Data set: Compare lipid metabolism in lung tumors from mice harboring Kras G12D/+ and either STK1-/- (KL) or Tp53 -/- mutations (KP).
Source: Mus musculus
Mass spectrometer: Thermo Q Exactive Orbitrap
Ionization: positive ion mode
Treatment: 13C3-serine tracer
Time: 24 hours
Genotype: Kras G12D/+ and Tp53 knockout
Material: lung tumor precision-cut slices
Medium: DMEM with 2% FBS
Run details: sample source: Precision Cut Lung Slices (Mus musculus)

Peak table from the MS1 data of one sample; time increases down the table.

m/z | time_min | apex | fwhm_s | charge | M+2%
1637.852 | 13.38 | 5.1e5 | 6 | - | -
830.606 | 13.39 | 8.4e5 | 8 | - | -
1569.265 | 13.39 | 4.8e5 | 9 | - | -
1231.516 | 13.40 | 1.0e6 | 7 | - | -
1243.009 | 13.40 | 7.7e5 | 2 | - | -
1232.015 | 13.40 | 5.4e5 | 4 | - | -
851.640 | 13.41 | 2.2e6 | 13 | - | -
1547.245 | 13.41 | 1.2e6 | 2 | 1 | -
1593.267 | 13.41 | 9.2e5 | 7 | 1 | -
1680.343 | 13.41 | 8.8e5 | 8 | 1 | -
789.548 | 13.41 | 5.7e5 | 15 | - | -
1638.856 | 13.41 | 4.9e5 | 3 | - | -
1635.418 | 13.41 | 1.6e6 | 4 | - | -
1603.307 | 13.41 | 1.3e6 | 6 | 1 | 73
1637.425 | 13.41 | 8.3e5 | 5 | - | -
750.543 | 13.41 | 5.3e5 | 20 | - | -
1648.343 | 13.42 | 9.8e5 | 5 | 1 | 56
810.655 | 13.42 | 8.1e5 | 6 | - | -
1638.350 | 13.42 | 6.7e5 | 5 | - | -
852.646 | 13.43 | 1.4e6 | 12 | - | -
844.722 | 13.43 | 7.4e5 | 12 | 1 | -
824.614 | 13.45 | 5.5e6 | 7 | 1 | 28
724.687 | 13.45 | 9.5e5 | 12 | - | -
795.610 | 13.45 | 6.2e5 | 10 | - | -
749.626 | 13.45 | 5.8e5 | 10 | - | -
848.650 | 13.46 | 1.6e6 | 9 | 1 | -
608.624 | 13.46 | 1.3e6 | 5 | - | -
648.556 | 13.47 | 1.3e6 | 7 | 1 | -
755.578 | 13.47 | 5.6e5 | 28 | - | -
626.635 | 13.47 | 1.5e6 | 7 | - | -
758.606 | 13.47 | 1.4e6 | 12 | 1 | -
649.622 | 13.47 | 1.1e6 | 6 | - | -
812.618 | 13.47 | 9.5e5 | 10 | - | -
844.606 | 13.47 | 5.6e5 | 14 | - | -
806.608 | 13.48 | 3.4e6 | 8 | 1 | -
794.643 | 13.49 | 8.9e5 | 15 | - | -
888.646 | 13.49 | 7.2e5 | 16 | - | -
548.504 | 13.49 | 5.6e5 | 3 | - | -
878.663 | 13.49 | 5.6e5 | 14 | - | -
796.666 | 13.49 | 5.4e5 | 10 | - | -
782.606 | 13.50 | 5.3e6 | 7 | - | -
838.631 | 13.50 | 1.9e6 | 12 | - | -
644.562 | 13.50 | 1.1e6 | 6 | - | -
847.625 | 13.50 | 8.4e5 | 25 | - | -
658.614 | 13.50 | 5.0e5 | 4 | - | -
724.646 | 13.50 | 4.8e5 | 5 | - | -
818.591 | 13.50 | 4.7e5 | 4 | - | -
645.545 | 13.51 | 3.0e6 | 8 | - | -
917.700 | 13.51 | 2.5e6 | 12 | 1 | 28
607.470 | 13.51 | 1.8e6 | 5 | 1 | -
1160.003 | 13.51 | 1.7e6 | 4 | 1 | 47
940.833 | 13.51 | 7.9e5 | 17 | 1 | -
860.805 | 13.51 | 6.9e5 | 29 | 1 | -
720.554 | 13.51 | 5.3e5 | 13 | - | -
656.634 | 13.51 | 5.0e5 | 5 | - | -
870.622 | 13.51 | 5.0e5 | 35 | - | -
800.653 | 13.52 | 4.5e6 | 12 | 1 | -
624.556 | 13.52 | 2.2e6 | 7 | 1 | -
914.853 | 13.52 | 1.1e6 | 14 | 1 | -
958.786 | 13.52 | 6.0e5 | 16 | - | -
1629.325 | 13.52 | 5.9e5 | 6 | 1 | -
993.759 | 13.52 | 5.2e5 | 4 | - | -
601.486 | 13.52 | 4.8e5 | 13 | - | -
808.585 | 13.52 | 4.8e5 | 5 | - | -
667.527 | 13.53 | 1.7e6 | 5 | - | -
527.503 | 13.53 | 1.4e6 | 6 | 1 | -
797.653 | 13.53 | 1.2e6 | 7 | - | -
589.519 | 13.53 | 1.2e6 | 6 | 1 | -
868.724 | 13.53 | 1.1e6 | 13 | 1 | -
753.562 | 13.53 | 7.6e5 | 18 | - | -
620.562 | 13.53 | 7.2e5 | 5 | - | -
854.662 | 13.53 | 5.5e5 | 4 | - | -
564.547 | 13.53 | 4.6e5 | 5 | - | -
786.682 | 13.54 | 4.7e6 | 5 | 1 | 98
722.681 | 13.54 | 4.4e6 | 21 | 1 | -
818.684 | 13.54 | 2.5e6 | 6 | 1 | 32
859.757 | 13.54 | 2.3e6 | 14 | - | -
509.493 | 13.54 | 1.7e6 | 5 | 1 | -
858.678 | 13.54 | 1.5e6 | 5 | 1 | 27
958.866 | 13.54 | 1.5e6 | 33 | - | -
646.548 | 13.54 | 1.3e6 | 7 | 1 | -
886.822 | 13.54 | 1.1e6 | 17 | - | -
909.773 | 13.54 | 1.1e6 | 26 | - | -
795.646 | 13.54 | 1.0e6 | 13 | 1 | -
544.530 | 13.54 | 7.8e5 | 5 | - | -
939.795 | 13.54 | 7.2e5 | 12 | 1 | -
1652.377 | 13.54 | 5.9e5 | 8 | - | -
917.862 | 13.54 | 5.9e5 | 9 | - | -
674.644 | 13.54 | 5.6e5 | 4 | - | -
839.554 | 13.54 | 4.8e5 | 6 | - | -
1138.819 | 13.54 | 4.7e5 | 6 | 1 | -
566.570 | 13.54 | 4.7e5 | 10 | - | -
625.632 | 13.54 | 6.9e5 | 4 | - | -
606.554 | 13.54 | 4.5e5 | 14 | - | -
787.605 | 13.55 | 1.3e6 | 22 | - | -
926.780 | 13.55 | 8.5e5 | 10 | 1 | -
624.629 | 13.55 | 7.0e5 | 5 | - | -
926.760 | 13.55 | 5.9e5 | 10 | 1 | -
725.397 | 13.56 | 4.9e6 | 6 | 1 | -
858.754 | 13.56 | 3.7e6 | 16 | - | -
908.770 | 13.56 | 2.0e6 | 23 | - | -
938.793 | 13.56 | 1.1e6 | 13 | - | -
802.660 | 13.56 | 7.0e5 | 9 | - | -
798.656 | 13.56 | 6.2e5 | 8 | - | -
904.735 | 13.56 | 5.3e5 | 9 | - | -
611.544 | 13.56 | 4.6e5 | 5 | - | -
642.579 | 13.57 | 1.6e6 | 5 | 1 | -
860.760 | 13.57 | 7.9e5 | 10 | - | -
974.750 | 13.58 | 4.2e6 | 6 | 1 | 29
668.655 | 13.58 | 1.9e6 | 6 | 1 | -
1653.381 | 13.58 | 7.2e5 | 9 | 1 | -
852.690 | 13.58 | 6.1e5 | 7 | 1 | -
762.637 | 13.58 | 5.3e5 | 3 | - | -
712.587 | 13.59 | 2.3e6 | 10 | 1 | 14
850.668 | 13.60 | 2.4e6 | 9 | 1 | -
651.647 | 13.61 | 1.0e6 | 6 | - | -
568.529 | 13.61 | 8.7e5 | 6 | - | -
579.582 | 13.61 | 8.0e5 | 7 | 1 | -
964.739 | 13.61 | 5.0e5 | 20 | 1 | -
833.711 | 13.61 | 5.4e6 | 7 | 1 | -
674.571 | 13.61 | 5.7e5 | 7 | - | -
647.501 | 13.62 | 1.8e6 | 5 | 1 | -
650.644 | 13.62 | 1.2e6 | 6 | - | -
652.651 | 13.62 | 9.0e5 | 6 | - | -
834.680 | 13.62 | 7.5e5 | 5 | - | -
1547.332 | 13.62 | 6.7e5 | 6 | 1 | -
1000.766 | 13.62 | 6.4e5 | 6 | 1 | -
809.626 | 13.62 | 5.4e5 | 8 | - | -
780.671 | 13.63 | 2.0e6 | 6 | 1 | 32
650.571 | 13.64 | 7.9e5 | 7 | 1 | -
848.615 | 13.64 | 7.8e5 | 6 | 1 | -
1266.203 | 13.64 | 5.1e5 | 4 | - | -
1526.351 | 13.64 | 4.7e5 | 6 | - | -
595.530 | 13.65 | 4.5e6 | 7 | - | -
856.723 | 13.65 | 4.0e6 | 6 | 1 | 25
596.598 | 13.66 | 3.3e6 | 6 | 1 | -
820.664 | 13.66 | 9.5e5 | 8 | - | -
773.653 | 13.66 | 5.0e5 | 5 | - | -
793.613 | 13.66 | 4.9e5 | 7 | - | -
1263.119 | 13.67 | 1.3e6 | 5 | 1 | 45
694.671 | 13.67 | 6.3e5 | 6 | 1 | -
910.778 | 13.67 | 4.7e5 | 14 | - | -
617.512 | 13.68 | 5.0e6 | 7 | 1 | 15
684.569 | 13.68 | 3.5e6 | 6 | 1 | -
610.592 | 13.68 | 2.7e6 | 6 | 1 | -
832.240 | 13.68 | 2.6e6 | 6 | 1 | 55
598.604 | 13.68 | 1.3e6 | 6 | 1 | -
633.485 | 13.68 | 6.9e5 | 6 | 1 | -
1046.817 | 13.68 | 5.2e5 | 17 | - | -
705.661 | 13.68 | 2.9e6 | 6 | 1 | -
596.533 | 13.68 | 1.8e6 | 6 | 1 | -
759.637 | 13.68 | 5.5e5 | 8 | - | -
1576.370 | 13.68 | 5.2e5 | 6 | - | -
859.726 | 13.69 | 4.8e6 | 7 | 1 | 22
535.508 | 13.69 | 2.1e6 | 9 | - | -
826.668 | 13.69 | 2.1e6 | 9 | 1 | -
864.838 | 13.69 | 1.9e6 | 34 | - | -
724.645 | 13.69 | 9.4e5 | 4 | 1 | -
1008.896 | 13.69 | 6.9e5 | 25 | - | -
1076.789 | 13.69 | 6.6e5 | 6 | - | -
756.552 | 13.69 | 5.4e5 | 32 | - | -
721.594 | 13.69 | 4.5e5 | 8 | - | -
640.624 | 13.70 | 3.4e6 | 6 | 1 | 13
824.697 | 13.70 | 1.9e6 | 6 | 1 | 20
874.632 | 13.70 | 9.1e5 | 7 | 1 | -
865.649 | 13.70 | 7.7e5 | 7 | - | -
1598.350 | 13.70 | 5.6e5 | 6 | - | -
554.551 | 13.70 | 4.7e5 | 4 | - | -
785.625 | 13.70 | 4.7e5 | 8 | - | -
1002.773 | 13.70 | 4.6e5 | 8 | - | -
806.687 | 13.71 | 6.5e5 | 5 | - | -
845.672 | 13.72 | 6.7e5 | 8 | - | -
1077.792 | 13.72 | 6.1e5 | 5 | - | -
824.616 | 13.73 | 3.6e6 | 7 | 1 | -
823.666 | 13.73 | 3.3e6 | 8 | 1 | -
853.657 | 13.73 | 5.7e5 | 5 | 1 | -
768.590 | 13.73 | 4.7e5 | 5 | - | -
916.679 | 13.75 | 3.2e6 | 9 | 1 | -
669.545 | 13.75 | 2.3e6 | 6 | 1 | -
570.546 | 13.75 | 1.9e6 | 8 | 1 | -
864.646 | 13.75 | 1.1e6 | 12 | - | -
536.512 | 13.75 | 8.5e5 | 11 | - | -
805.697 | 13.75 | 7.4e5 | 8 | - | -
997.805 | 13.75 | 4.9e6 | 23 | - | -
624.620 | 13.75 | 9.7e5 | 5 | - | -
623.501 | 13.76 | 5.4e6 | 6 | 1 | -
553.519 | 13.76 | 2.1e6 | 9 | 1 | -
691.527 | 13.76 | 1.8e6 | 7 | 1 | -
651.535 | 13.76 | 1.5e6 | 7 | 1 | -
639.475 | 13.76 | 9.7e5 | 4 | - | -
775.676 | 13.76 | 8.3e5 | 12 | - | -
825.673 | 13.76 | 7.3e5 | 8 | - | -
867.848 | 13.76 | 5.3e5 | 26 | - | -
622.613 | 13.77 | 3.1e6 | 6 | 1 | -
1053.792 | 13.77 | 6.6e5 | 7 | - | -
1052.789 | 13.77 | 6.0e5 | 7 | - | -
609.524 | 13.78 | 1.1e6 | 7 | - | -
654.597 | 13.78 | 8.7e5 | 6 | - | -
566.522 | 13.78 | 4.9e5 | 4 | - | -
866.664 | 13.79 | 5.4e6 | 8 | 1 | -
